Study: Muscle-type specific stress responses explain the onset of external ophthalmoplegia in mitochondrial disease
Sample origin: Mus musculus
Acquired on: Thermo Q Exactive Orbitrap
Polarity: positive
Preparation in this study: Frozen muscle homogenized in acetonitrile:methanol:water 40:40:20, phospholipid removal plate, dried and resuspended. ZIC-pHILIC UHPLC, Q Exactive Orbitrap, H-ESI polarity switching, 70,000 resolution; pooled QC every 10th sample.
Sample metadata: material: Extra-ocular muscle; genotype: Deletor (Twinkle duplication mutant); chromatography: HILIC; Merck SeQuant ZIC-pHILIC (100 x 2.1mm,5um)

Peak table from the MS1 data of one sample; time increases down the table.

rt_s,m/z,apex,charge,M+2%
540,60.058,5.1e5,-,-
540,56.050,2.2e5,-,-
540,298.123,1.6e5,-,-
540,235.165,1.5e5,-,-
540,390.191,9.4e4,-,-
541,194.118,5.1e5,-,-
541,55.055,2.6e5,-,-
541,118.079,2.4e5,-,-
541,118.051,1.7e5,-,-
541,73.078,1.3e5,-,-
541,188.103,1.2e5,-,-
541,247.129,9.7e4,-,-
542,273.048,7.5e5,1,14
542,257.074,5.2e5,-,-
542,96.081,2.0e5,-,-
542,256.176,1.3e5,-,-
542,230.113,1.1e5,-,-
542,238.086,1.1e5,-,-
543,352.171,1.2e6,1,-
543,82.053,9.1e5,-,-
543,152.057,6.8e5,-,-
543,86.060,5.5e5,-,-
543,203.103,5.2e5,-,-
543,103.050,4.9e5,-,-
543,60.058,4.6e5,-,-
543,154.134,4.1e5,-,-
543,162.076,3.8e5,-,-
543,334.186,2.6e5,-,-
543,60.045,1.7e5,-,-
543,225.196,1.4e5,-,-
543,118.075,1.2e5,-,-
543,118.098,1.1e5,-,-
544,118.082,8.7e5,-,-
544,338.155,3.0e5,-,-
544,97.991,2.2e5,-,-
544,233.138,1.2e5,-,-
544,252.119,1.1e5,-,-
544,99.092,9.8e4,-,-
546,235.092,7.0e5,-,-
546,234.134,3.0e5,-,-
546,118.092,2.7e5,-,-
546,118.094,2.6e5,-,-
546,341.174,2.5e5,-,-
546,364.171,1.6e5,-,-
546,343.162,1.1e5,-,-
547,84.081,5.4e5,-,-
547,430.157,3.1e5,-,-
547,212.085,2.9e5,-,-
547,483.103,2.3e5,-,-
547,308.091,1.5e5,-,-
547,117.091,1.1e5,-,-
547,219.134,1.0e5,-,-
548,786.164,5.8e5,1,-
548,118.083,4.6e5,-,-
548,59.073,2.2e5,-,-
548,187.108,2.2e5,-,-
548,199.096,1.9e5,-,-
548,160.133,1.8e5,-,-
548,212.105,1.8e5,-,-
548,168.033,1.6e5,-,-
548,80.049,1.2e5,-,-
548,181.086,1.1e5,-,-
548,219.098,9.4e4,-,-
548,408.209,9.2e4,-,-
549,83.060,2.2e6,-,-
549,95.024,1.0e5,-,-
549,247.140,9.4e4,-,-
550,354.079,5.8e5,1,15
550,116.140,2.4e5,-,-
550,270.148,1.7e5,-,-
550,284.135,1.7e5,-,-
550,418.156,1.2e5,-,-
550,168.066,9.8e4,-,-
550,302.207,9.7e4,-,-
551,100.084,2.8e5,-,-
551,164.067,1.5e5,-,-
551,277.089,1.2e5,-,-
551,457.111,1.0e5,-,-
553,116.103,1.2e6,-,-
553,70.065,1.1e6,-,-
553,116.110,1.0e6,-,-
553,60.058,4.8e5,-,-
553,139.018,3.4e5,-,-
553,282.146,2.4e5,-,-
553,354.238,1.6e5,-,-
553,56.062,9.5e4,-,-
554,133.061,1.3e6,1,-
554,123.040,3.2e5,-,-
554,176.128,2.7e5,-,-
554,218.102,1.8e5,-,-
555,116.103,1.3e6,-,-
555,116.101,5.7e5,-,-
555,588.110,4.4e5,-,-
555,215.139,3.1e5,-,-
555,116.141,2.7e5,-,-
555,272.134,1.3e5,-,-
555,293.063,1.3e5,-,-
556,140.143,1.9e6,1,-
556,214.082,1.5e5,-,-
556,171.090,1.5e5,-,-
